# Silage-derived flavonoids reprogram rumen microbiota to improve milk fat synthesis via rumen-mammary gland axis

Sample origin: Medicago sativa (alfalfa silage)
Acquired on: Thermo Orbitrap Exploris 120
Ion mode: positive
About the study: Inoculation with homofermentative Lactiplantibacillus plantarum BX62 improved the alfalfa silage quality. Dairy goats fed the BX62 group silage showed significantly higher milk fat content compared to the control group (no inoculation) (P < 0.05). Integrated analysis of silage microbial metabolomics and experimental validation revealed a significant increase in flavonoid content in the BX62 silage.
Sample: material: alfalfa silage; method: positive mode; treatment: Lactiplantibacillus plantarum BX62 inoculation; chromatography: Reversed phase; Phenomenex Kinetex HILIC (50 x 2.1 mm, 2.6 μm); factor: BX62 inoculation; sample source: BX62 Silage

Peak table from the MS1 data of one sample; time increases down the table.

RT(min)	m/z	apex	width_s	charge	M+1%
2.70	257.1382	3.4e6	4	-	-
2.70	259.1516	2.4e6	5	-	-
2.70	234.0760	2.3e6	9	-	-
2.70	675.2844	2.1e6	3	1	37
2.70	166.0335	1.7e6	11	-	-
2.70	87.0915	1.5e6	4	-	-
2.71	330.1734	7.1e6	3	1	19
2.71	290.0426	5.0e6	7	1	14
2.71	510.1796	2.4e6	4	1	26
2.71	344.2545	2.0e6	5	-	-
2.71	341.1384	3.4e6	4	1	20
2.71	524.1399	2.0e6	4	1	54
2.71	317.2071	1.9e6	4	-	-
2.72	174.1124	9.6e6	5	1	8
2.72	86.0963	8.2e6	39	-	-
2.72	207.1379	6.4e6	4	1	16
2.72	196.0943	6.3e6	5	1	9
2.72	505.1803	3.0e6	5	1	28
2.72	425.1574	2.3e6	3	-	-
2.72	459.2061	2.1e6	4	2	66
2.72	491.2028	1.5e6	3	-	-
2.72	267.6042	1.4e6	3	-	-
2.72	581.1505	1.3e6	4	-	-
2.72	307.1748	1.3e6	2	-	-
2.73	629.3152	6.6e6	3	1	31
2.73	282.1562	4.1e6	3	-	-
2.73	237.1346	4.0e6	3	1	11
2.73	302.1500	3.9e6	3	1	19
2.73	591.3593	3.5e6	3	1	31
2.73	233.1285	1.5e6	4	-	-
2.73	296.1832	1.4e6	3	-	-
2.73	183.0911	1.4e6	3	-	-
2.73	264.1482	1.3e6	2	-	-
2.73	162.5776	1.3e6	3	-	-
2.73	616.2242	1.3e6	4	1	37
2.73	279.1704	9.5e6	3	1	16
2.73	214.1074	9.4e6	8	1	12
2.73	270.0738	6.1e6	8	1	11
2.73	485.2113	4.4e6	5	1	27
2.73	313.1624	2.2e6	11	-	-
2.73	345.1445	2.2e6	5	1	17
2.74	291.0840	4.4e6	5	1	13
2.74	444.1779	2.8e6	5	-	-
2.74	325.1394	2.2e6	3	-	-
2.74	415.2346	1.7e6	4	-	-
2.74	221.0784	1.3e6	4	-	-
2.75	657.3677	5.8e6	3	1	32
2.75	673.3416	3.5e6	3	1	31
2.75	267.1454	1.7e6	3	-	-
2.75	393.1669	1.5e6	4	-	-
2.75	269.1025	1.4e6	5	-	-
2.75	541.1539	1.4e6	4	-	-
2.75	652.4123	8.4e6	3	1	32
2.75	277.1184	8.3e6	5	1	17
2.75	401.1599	5.0e6	3	1	25
2.75	561.1950	4.2e6	3	1	28
2.75	318.1959	3.0e6	3	2	32
2.75	305.1362	2.8e6	3	1	18
2.75	299.1004	2.0e6	5	-	-
2.75	556.2396	2.0e6	3	1	28
2.75	447.1630	1.7e6	3	-	-
2.75	326.7094	1.6e6	2	-	-
2.75	329.1872	1.6e6	3	1	28
2.75	359.1489	1.5e6	6	-	-
2.75	289.1549	1.3e6	3	-	-
2.75	635.3856	1.3e6	3	1	41
2.75	241.0684	1.2e6	7	-	-
2.76	480.1693	7.2e6	5	1	24
2.76	337.7006	1.5e6	3	-	-
2.76	300.1806	1.4e6	4	-	-
2.77	553.1894	1.7e6	4	-	-
2.77	409.1612	1.6e6	10	-	-
2.77	419.1706	1.3e6	3	1	39
2.77	334.1873	1.3e6	7	-	-
2.77	498.2712	3.9e6	4	1	30
2.77	494.1492	2.7e6	4	1	26
2.77	348.7227	2.0e6	3	2	31
2.77	192.9948	2.0e6	4	-	-
2.77	246.0439	1.8e6	8	-	-
2.77	717.3678	1.7e6	2	1	33
2.78	696.4386	4.4e6	2	1	31
2.78	85.0759	4.1e6	5	-	-
2.78	303.1340	4.1e6	3	1	21
2.78	340.2094	2.9e6	3	2	36
2.78	701.3940	2.7e6	3	1	35
2.78	262.0162	2.7e6	8	-	-
2.78	621.2164	2.1e6	3	1	35
2.78	248.1646	2.1e6	3	-	-
2.78	186.0436	1.9e6	4	-	-
2.78	359.7137	1.7e6	2	2	57
2.78	195.1017	1.7e6	4	-	-
2.78	357.2365	1.5e6	3	2	31
2.79	263.0891	7.7e6	4	1	12
2.79	313.1542	4.8e6	4	1	14
2.79	123.5255	3.1e6	5	-	-
2.79	241.1066	2.3e6	4	-	-
2.79	340.1878	1.8e6	4	-	-
2.79	223.0955	1.3e6	7	-	-
2.79	307.1154	8.6e6	3	1	16
2.79	285.1332	3.6e6	3	1	14
2.79	390.1401	2.4e6	5	-	-
2.79	740.4645	2.3e6	3	1	35
2.79	362.2220	2.2e6	3	2	42
2.79	184.0968	2.0e6	4	-	-
2.79	381.7268	1.7e6	3	-	-
2.79	343.2227	1.5e6	4	-	-
2.80	314.1964	4.4e6	3	1	16
2.80	179.0702	3.1e6	4	-	-
2.80	362.1631	2.5e6	6	-	-
2.80	370.7358	1.8e6	2	-	-
2.80	169.1222	1.5e6	4	-	-
2.80	187.1328	1.5e6	4	-	-
2.80	745.4199	1.5e6	3	1	34
2.80	493.1344	1.4e6	3	-	-
2.80	127.1117	1.4e6	3	-	-
2.80	703.2591	1.3e6	3	1	40
2.81	395.0952	8.7e6	5	1	18
2.81	266.1612	8.3e6	3	1	9
2.81	308.1528	7.6e6	3	1	16
2.81	253.1071	5.6e6	3	1	13
2.81	238.1074	3.3e6	5	1	15
2.81	403.1364	2.9e6	3	1	23
2.81	191.1066	2.8e6	5	-	-
2.81	587.1380	2.5e6	3	1	30
2.81	275.0891	2.3e6	3	-	-
2.81	260.0894	2.0e6	5	-	-
2.81	663.1906	1.9e6	7	1	35
2.81	540.1901	1.9e6	4	-	-
2.81	197.0808	1.8e6	6	-	-
2.81	658.2350	1.6e6	5	1	36
2.81	250.1299	1.5e6	4	-	-
2.81	265.0837	1.4e6	4	-	-
2.81	322.1650	1.4e6	4	-	-
2.81	267.1568	4.9e6	3	1	13
2.81	318.1813	2.9e6	3	1	19
2.81	237.1098	1.9e6	3	-	-
2.81	411.0693	1.5e6	5	-	-
2.81	403.7400	1.4e6	3	-	-
2.82	376.1984	3.6e6	4	1	24
2.82	120.0807	1.8e6	6	-	-
2.82	171.1379	1.6e6	5	-	-
2.82	384.2360	1.4e6	3	2	38
2.82	501.1732	1.4e6	3	-	-
2.83	208.0968	6.8e6	4	1	13
2.83	257.0996	4.5e6	4	-	-
2.83	230.0788	4.1e6	4	1	12
2.83	194.0812	1.9e6	3	-	-
2.83	436.2120	1.8e6	4	1	22
2.83	283.1518	1.2e6	4	-	-
2.83	230.1023	1.5e6	5	-	-
2.84	242.1751	5.0e6	3	1	12
2.84	510.1795	1.9e6	5	-	-
2.84	338.1633	1.7e6	4	-	-
2.84	361.1398	1.4e6	4	-	-
2.84	374.2174	1.3e6	3	-	-
2.85	158.1175	6.4e6	5	1	9
2.85	621.2161	3.0e6	3	1	26
2.85	287.1470	1.6e6	4	-	-
2.85	202.0863	1.6e6	5	-	-
2.85	363.1552	1.5e6	9	-	-
2.85	230.1751	1.3e6	3	-	-
2.85	307.1289	9.5e6	3	1	16
2.85	409.1836	8.6e6	3	1	21
2.85	225.1098	8.2e6	4	1	10
2.85	239.0890	6.5e6	7	1	10
2.85	248.0920	4.8e6	4	1	15
2.85	304.0583	3.1e6	5	-	-
2.85	425.1574	2.7e6	3	1	20
2.85	242.0790	2.3e6	5	-	-
2.85	487.2153	1.8e6	7	-	-
2.85	793.2552	1.7e6	4	1	43
2.85	389.1211	1.7e6	3	-	-
2.85	261.1333	1.6e6	3	-	-
2.85	167.1066	1.6e6	4	-	-
2.85	303.0426	1.6e6	3	-	-
2.85	429.1518	1.5e6	4	-	-
2.85	340.2483	1.4e6	7	-	-
2.86	332.1528	9.1e6	4	1	15
2.86	292.1909	8.4e6	5	1	19
2.86	211.1322	7.5e6	5	1	12
2.86	404.2284	6.7e6	3	1	20
2.86	109.1011	4.4e6	3	-	-
2.86	251.1254	2.6e6	4	-	-
2.86	317.1000	2.0e6	3	-	-
2.86	279.1438	2.0e6	3	-	-
2.86	122.0269	1.5e6	4	-	-
2.86	299.1126	1.4e6	4	-	-
2.86	345.2384	1.2e6	4	-	-
2.87	475.1580	5.7e6	2	1	21
2.87	225.0759	4.1e6	3	-	-
2.87	321.0946	3.3e6	3	1	15
2.87	193.1222	2.8e6	4	-	-
2.87	229.1434	2.2e6	5	-	-
2.87	332.2221	1.8e6	6	-	-
2.87	379.1505	1.7e6	4	-	-
2.87	431.1701	1.6e6	3	-	-
2.87	322.0375	1.3e6	3	-	-
2.87	316.1292	4.2e6	4	1	15
2.87	167.0702	4.1e6	3	-	-
2.87	269.1361	3.5e6	5	1	12
